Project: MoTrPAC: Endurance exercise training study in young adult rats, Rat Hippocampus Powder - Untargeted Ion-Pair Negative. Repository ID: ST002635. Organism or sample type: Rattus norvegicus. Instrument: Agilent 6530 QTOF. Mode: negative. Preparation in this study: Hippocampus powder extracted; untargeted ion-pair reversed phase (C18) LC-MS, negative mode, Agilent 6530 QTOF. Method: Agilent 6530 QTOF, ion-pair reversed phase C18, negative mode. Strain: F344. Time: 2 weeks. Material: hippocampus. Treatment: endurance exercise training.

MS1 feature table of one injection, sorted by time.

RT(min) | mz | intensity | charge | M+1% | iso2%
16.02 | 752.332 | 2.0e3 | 1 | 36 | -
16.02 | 508.339 | 1.7e3 | - | - | -
16.04 | 860.599 | 2.8e3 | 1 | 57 | -
16.04 | 863.575 | 2.6e3 | 1 | 51 | -
16.04 | 507.191 | 2.0e3 | - | - | -
16.04 | 586.220 | 1.7e3 | - | - | -
16.04 | 506.327 | 1.7e3 | - | - | -
16.04 | 586.533 | 1.3e3 | - | - | -
16.04 | 312.172 | 1.3e3 | - | - | -
16.04 | 583.246 | 1.2e3 | - | - | -
16.06 | 425.189 | 3.2e3 | - | - | -
16.06 | 618.432 | 2.7e3 | 1 | 43 | -
16.06 | 811.679 | 1.7e3 | 1 | 53 | -
16.06 | 837.312 | 1.6e3 | - | - | -
16.06 | 437.145 | 1.5e3 | - | - | -
16.06 | 589.196 | 1.3e3 | - | - | -
16.06 | 945.574 | 1.2e3 | 1 | 53 | -
16.06 | 948.550 | 1.1e3 | - | - | -
16.06 | 697.462 | 1.1e3 | - | - | -
16.06 | 942.597 | 9.4e2 | - | - | -
16.06 | 590.348 | 8.9e2 | - | - | -
16.06 | 592.167 | 8.7e2 | - | - | -
16.07 | 504.217 | 3.0e3 | - | - | -
16.07 | 923.866 | 1.3e3 | 1 | 79 | -
16.07 | 700.435 | 1.1e3 | - | - | -
16.07 | 510.167 | 1.1e3 | - | - | -
16.07 | 630.378 | 8.9e2 | - | - | -
16.09 | 580.361 | 1.6e3 | - | - | -
16.09 | 806.624 | 1.2e3 | - | - | -
16.09 | 746.382 | 9.8e2 | - | - | -
16.11 | 608.393 | 3.3e3 | - | - | -
16.12 | 696.347 | 1.3e3 | - | - | -
16.12 | 866.300 | 1.3e3 | - | - | -
16.12 | 781.322 | 1.0e3 | - | - | -
16.12 | 528.474 | 1.0e3 | - | - | -
16.14 | 825.605 | 1.0e3 | - | - | -
16.16 | 1122.996 | 1.8e3 | - | - | -
16.16 | 641.473 | 1.2e3 | - | - | -
16.16 | 644.447 | 1.2e3 | - | - | -
16.16 | 750.071 | 1.0e3 | - | - | -
16.16 | 609.486 | 1.0e3 | - | - | -
16.17 | 537.490 | 3.4e3 | 1 | 29 | -
16.17 | 804.615 | 3.4e3 | - | - | -
16.17 | 413.267 | 2.8e3 | - | - | -
16.17 | 667.489 | 2.1e3 | 1 | 46 | -
16.17 | 669.458 | 1.4e3 | - | - | -
16.17 | 732.453 | 1.2e3 | - | - | -
16.17 | 536.181 | 1.1e3 | - | - | -
16.17 | 889.588 | 1.0e3 | 1 | 48 | -
16.17 | 618.185 | 1.0e3 | - | - | -
16.17 | 950.882 | 8.9e2 | 1 | 57 | -
16.19 | 416.243 | 3.5e3 | - | - | -
16.19 | 635.502 | 3.3e3 | 1 | 43 | -
16.19 | 451.205 | 3.1e3 | 1 | 26 | -
16.19 | 670.463 | 2.7e3 | - | - | -
16.19 | 530.232 | 2.5e3 | 1 | 35 | -
16.19 | 463.159 | 1.8e3 | - | - | -
16.19 | 527.258 | 1.8e3 | 1 | 30 | -
16.19 | 1038.020 | 1.8e3 | 1 | 40 | -
16.19 | 611.544 | 1.4e3 | - | - | -
16.19 | 889.724 | 1.3e3 | - | - | -
16.19 | 615.211 | 1.2e3 | - | - | -
16.21 | 533.206 | 1.6e3 | - | - | -
16.21 | 1124.210 | 1.1e3 | - | - | -
16.22 | 949.882 | 1.3e3 | - | - | -
16.22 | 904.555 | 1.0e3 | - | - | -
16.24 | 1082.718 | 8.6e2 | 1 | 106 | -
16.27 | 634.270 | 2.7e3 | 1 | 27 | -
16.27 | 719.246 | 2.7e3 | 1 | 31 | -
16.27 | 889.202 | 1.9e3 | - | - | -
16.27 | 546.317 | 1.6e3 | - | - | -
16.27 | 732.615 | 1.6e3 | - | - | -
16.27 | 1059.158 | 1.3e3 | - | - | -
16.29 | 549.292 | 3.7e3 | 1 | 35 | -
16.29 | 804.225 | 2.4e3 | 1 | 32 | -
16.29 | 974.177 | 1.8e3 | - | - | -
16.29 | 1144.136 | 1.1e3 | - | - | -
16.29 | 435.288 | 1.0e3 | - | - | -
16.29 | 949.535 | 8.7e2 | 1 | 52 | -
16.32 | 835.049 | 9.1e2 | - | - | -
16.32 | 495.140 | 8.8e2 | - | - | -
16.34 | 852.505 | 8.9e2 | - | - | -
16.34 | 269.248 | 8.7e2 | - | - | -
16.36 | 882.508 | 1.2e3 | - | - | -
16.36 | 569.355 | 1.1e3 | - | - | -
16.36 | 490.332 | 1.1e3 | - | - | -
16.36 | 898.511 | 8.8e2 | - | - | -
16.36 | 1167.695 | 8.7e2 | - | - | -
16.37 | 444.316 | 2.1e3 | 1 | 29 | -
16.37 | 495.301 | 1.2e3 | - | - | -
16.37 | 935.551 | 9.9e2 | - | - | -
16.39 | 1049.012 | 1.2e3 | 2 | 93 | -
16.41 | 566.100 | 8.9e2 | - | - | -
16.41 | 913.518 | 8.9e2 | - | - | -
16.42 | 933.544 | 1.7e3 | - | - | -
16.42 | 889.526 | 1.6e3 | - | - | -
16.42 | 402.298 | 1.2e3 | - | - | -
16.42 | 399.324 | 1.1e3 | - | - | -
16.42 | 443.248 | 1.0e3 | - | - | -
16.42 | 805.566 | 9.1e2 | - | - | -
16.44 | 886.568 | 1.3e3 | - | - | -
16.44 | 913.580 | 1.2e3 | - | - | -
16.44 | 307.264 | 1.1e3 | - | - | -
16.44 | 391.291 | 9.2e2 | - | - | -
16.44 | 870.563 | 8.9e2 | - | - | -
16.44 | 859.508 | 8.5e2 | - | - | -
16.46 | 953.041 | 1.8e3 | - | - | -
16.46 | 467.286 | 1.8e3 | 1 | 36 | -
16.46 | 883.515 | 9.6e2 | - | - | -
16.46 | 884.608 | 8.6e2 | - | - | -
16.47 | 828.504 | 9.1e2 | - | - | -
16.49 | 861.503 | 2.0e3 | - | - | -
16.49 | 915.528 | 9.2e2 | - | - | -
16.49 | 351.252 | 8.9e2 | - | - | -
16.49 | 493.326 | 8.7e2 | - | - | -
16.51 | 1083.026 | 2.6e3 | 2 | 117 | -
16.51 | 878.562 | 1.1e3 | - | - | -
16.51 | 269.249 | 1.0e3 | - | - | -
16.51 | 1117.020 | 9.6e2 | - | - | -
16.51 | 963.543 | 8.9e2 | - | - | -
16.52 | 1115.503 | 2.9e3 | 2 | 102 | -
16.52 | 1157.991 | 1.7e3 | 1 | 49 | -
16.52 | 1077.144 | 1.3e3 | - | - | -
16.52 | 886.560 | 1.2e3 | - | - | -
16.52 | 854.519 | 9.9e2 | - | - | -
16.52 | 580.118 | 8.9e2 | - | - | -
16.54 | 494.329 | 1.3e3 | - | - | -
16.54 | 651.079 | 1.0e3 | - | - | -
16.54 | 963.486 | 9.2e2 | - | - | -
16.54 | 1104.520 | 9.0e2 | - | - | -
16.56 | 1094.014 | 1.3e3 | 2 | 162 | -
16.56 | 937.577 | 1.2e3 | - | - | -
16.56 | 932.532 | 9.4e2 | - | - | -
16.56 | 881.506 | 9.4e2 | - | - | -
16.56 | 1136.502 | 9.2e2 | 2 | 99 | -
16.56 | 570.333 | 8.9e2 | - | - | -
16.57 | 1158.492 | 1.3e3 | - | - | -
16.59 | 820.594 | 1.2e3 | - | - | -
16.59 | 566.104 | 1.1e3 | - | - | -
16.61 | 826.488 | 1.6e3 | - | - | -
16.61 | 851.538 | 1.3e3 | - | - | -
16.61 | 935.555 | 1.1e3 | - | - | -
16.61 | 870.568 | 1.1e3 | - | - | -
16.62 | 748.485 | 1.1e3 | - | - | -
16.62 | 885.611 | 1.0e3 | - | - | -
16.62 | 459.330 | 8.5e2 | - | - | -
16.64 | 492.320 | 1.4e3 | - | - | -
16.64 | 572.312 | 1.2e3 | 1 | 52 | -
16.64 | 559.956 | 9.0e2 | - | - | -
16.67 | 835.510 | 1.3e3 | 1 | 73 | -
16.67 | 935.517 | 1.3e3 | - | - | -
16.67 | 638.985 | 8.9e2 | - | - | -
16.69 | 891.535 | 1.5e3 | - | - | -
16.69 | 910.993 | 8.7e2 | - | - | -
16.71 | 832.537 | 1.2e3 | - | - | -
16.71 | 1131.482 | 1.0e3 | - | - | -
16.72 | 417.322 | 2.9e3 | 1 | 20 | -
16.72 | 1133.451 | 1.1e3 | - | - | -
16.72 | 899.528 | 8.8e2 | - | - | -
16.74 | 880.523 | 1.6e3 | - | - | -
16.74 | 991.522 | 1.3e3 | 1 | 75 | -
16.74 | 904.560 | 1.2e3 | - | - | -
16.74 | 929.111 | 1.1e3 | - | - | -
16.74 | 847.563 | 9.8e2 | - | - | -
16.74 | 590.392 | 9.3e2 | - | - | -
16.74 | 758.581 | 8.9e2 | - | - | -
16.76 | 907.538 | 2.2e3 | 1 | 59 | -
16.76 | 545.283 | 1.7e3 | 1 | 24 | -
16.77 | 824.604 | 1.9e3 | - | - | -
16.77 | 1077.499 | 1.1e3 | - | - | -
16.77 | 848.519 | 9.4e2 | - | - | -
16.77 | 965.504 | 9.1e2 | - | - | -
16.79 | 544.281 | 2.1e3 | - | - | -
16.79 | 782.544 | 1.1e3 | - | - | -
16.81 | 458.333 | 1.9e3 | - | - | -
16.81 | 901.594 | 1.0e3 | - | - | -
16.81 | 763.539 | 1.0e3 | - | - | -
16.81 | 601.947 | 9.1e2 | - | - | -
16.82 | 1189.445 | 1.3e3 | - | - | -
16.82 | 495.306 | 1.0e3 | - | - | -
16.82 | 1073.516 | 1.0e3 | - | - | -
16.84 | 1083.526 | 2.0e3 | - | - | -
16.84 | 879.519 | 1.6e3 | - | - | -
16.84 | 832.667 | 8.9e2 | - | - | -
16.84 | 669.448 | 8.6e2 | - | - | -
16.86 | 496.312 | 1.3e3 | - | - | -
16.86 | 1094.014 | 1.2e3 | 2 | 88 | -
16.87 | 820.589 | 1.5e3 | - | - | -
16.87 | 820.633 | 1.3e3 | - | - | -
16.87 | 734.625 | 1.0e3 | - | - | -
16.87 | 667.428 | 9.5e2 | - | - | -
16.87 | 496.305 | 9.1e2 | - | - | -
16.89 | 867.588 | 1.3e3 | - | - | -
16.89 | 743.647 | 1.1e3 | - | - | -
16.89 | 866.523 | 9.6e2 | - | - | -
16.89 | 924.866 | 8.7e2 | - | - | -
16.91 | 903.470 | 1.4e3 | 2 | 93 | -
16.91 | 484.277 | 1.4e3 | 1 | 41 | -
16.91 | 312.172 | 1.1e3 | - | - | -
16.92 | 1019.504 | 1.9e3 | 1 | 52 | -
